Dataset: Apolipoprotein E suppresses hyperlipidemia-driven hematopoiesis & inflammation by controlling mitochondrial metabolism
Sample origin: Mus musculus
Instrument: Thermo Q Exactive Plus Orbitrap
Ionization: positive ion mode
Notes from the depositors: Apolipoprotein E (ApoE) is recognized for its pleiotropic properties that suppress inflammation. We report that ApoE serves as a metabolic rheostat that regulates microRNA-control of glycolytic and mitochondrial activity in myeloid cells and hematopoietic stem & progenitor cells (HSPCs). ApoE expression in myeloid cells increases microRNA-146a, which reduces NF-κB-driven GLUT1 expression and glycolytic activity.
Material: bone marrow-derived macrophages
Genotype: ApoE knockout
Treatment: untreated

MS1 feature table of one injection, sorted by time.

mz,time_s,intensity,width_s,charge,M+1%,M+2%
331.061,686,1.5e5,13,-,-,-
349.074,686,1.5e5,10,-,-,-
304.061,686,1.4e5,17,-,-,-
483.063,686,1.2e5,10,-,-,-
405.210,686,1.2e5,153,-,-,-
302.103,686,1.1e5,15,-,-,-
261.991,686,1.1e5,10,-,-,-
316.082,686,1.1e5,13,-,-,-
582.272,686,1.1e5,8,-,-,-
344.113,686,1.0e5,10,-,-,-
293.949,686,6.8e4,13,-,-,-
289.071,686,6.5e4,12,-,-,-
287.092,686,4.9e4,12,-,-,-
265.116,687,8.6e5,15,1,11,-
354.077,687,5.0e5,13,-,-,-
362.095,687,3.7e5,8,-,-,-
194.079,687,3.2e5,35,-,-,-
200.041,687,3.0e5,26,-,-,-
336.153,687,1.8e5,12,-,-,-
104.107,687,1.8e5,15,-,-,-
274.069,687,1.7e5,10,-,-,-
376.059,687,1.6e5,13,-,-,-
222.074,687,1.4e5,13,-,-,-
250.178,687,1.1e5,32,-,-,-
458.062,687,1.1e5,10,-,-,-
259.947,687,1.0e5,17,-,-,-
172.097,687,9.9e4,18,-,-,-
278.099,687,9.8e4,17,-,-,-
268.188,687,9.2e4,23,-,-,-
281.048,687,8.7e4,10,-,-,-
294.074,687,7.8e4,23,-,-,-
352.127,687,6.8e4,10,-,-,-
216.099,687,5.1e4,12,-,-,-
164.930,687,5.0e4,40,-,-,-
332.095,689,7.2e5,13,1,13,-
378.116,689,6.0e5,12,-,-,-
400.098,689,3.6e5,10,-,-,-
252.108,689,3.3e5,15,-,-,-
162.076,689,2.1e5,13,-,-,-
422.080,689,2.1e5,10,-,-,-
260.928,689,1.6e5,44,-,-,-
64.022,689,1.0e5,15,-,-,-
274.090,689,9.8e4,18,-,-,-
215.100,689,9.7e4,7,-,-,-
180.063,689,7.3e4,23,-,-,-
437.235,689,5.3e4,65,-,-,-
272.018,691,8.5e4,39,-,-,-
262.925,691,7.8e4,27,-,-,-
151.084,691,6.5e4,7,-,-,-
270.912,691,5.6e4,20,-,-,-
425.135,691,4.9e4,15,-,-,-
281.089,692,4.7e5,18,-,-,-
268.915,692,1.4e5,27,-,-,-
292.102,692,9.5e4,13,-,-,-
298.101,692,8.6e4,7,-,-,-
370.995,692,8.5e4,27,-,-,-
382.949,692,8.1e4,34,-,-,-
209.003,692,7.4e4,17,-,-,-
122.964,694,2.8e5,78,-,-,-
161.993,694,1.6e5,44,-,-,-
276.119,694,1.1e5,10,-,-,-
266.123,694,1.1e5,7,-,-,-
350.918,694,7.3e4,24,-,-,-
84.057,694,6.9e4,7,-,-,-
204.941,694,6.3e4,35,-,-,-
294.939,694,6.1e4,17,-,-,-
62.982,696,4.2e5,55,-,-,-
242.962,696,2.7e5,42,-,-,-
308.933,696,2.2e5,25,-,-,-
250.949,696,1.3e5,22,-,-,-
123.972,696,1.2e5,52,-,-,-
330.073,696,8.4e4,17,-,-,-
104.008,696,8.0e4,54,-,-,-
104.980,696,7.6e4,22,-,-,-
186.968,696,7.3e4,20,-,-,-
300.969,696,7.1e4,7,-,-,-
74.060,697,7.9e5,30,-,-,-
106.972,697,3.3e5,65,-,-,-
300.946,697,1.7e5,50,-,-,-
105.039,697,1.6e5,19,-,-,-
390.936,697,9.2e4,27,-,-,-
119.058,697,6.7e4,24,-,-,-
105.005,697,4.6e4,22,-,-,-
271.090,699,5.4e5,10,-,-,-
344.984,699,5.3e5,52,1,9,-
293.072,699,4.3e5,10,-,-,-
247.004,699,3.4e5,66,1,14,-
315.054,699,2.4e5,10,-,-,-
308.091,699,1.9e5,18,-,-,-
329.007,699,1.9e5,37,-,-,-
508.990,699,1.6e5,37,-,-,-
180.978,699,1.4e5,67,-,-,-
304.008,699,1.1e5,66,-,-,-
288.992,699,1.1e5,29,-,-,-
173.078,699,1.1e5,70,-,-,-
210.956,699,1.0e5,41,-,-,-
397.057,699,8.6e4,7,-,-,-
360.958,699,7.2e4,60,-,-,-
323.002,699,6.6e4,63,-,-,-
311.053,699,6.4e4,27,-,-,-
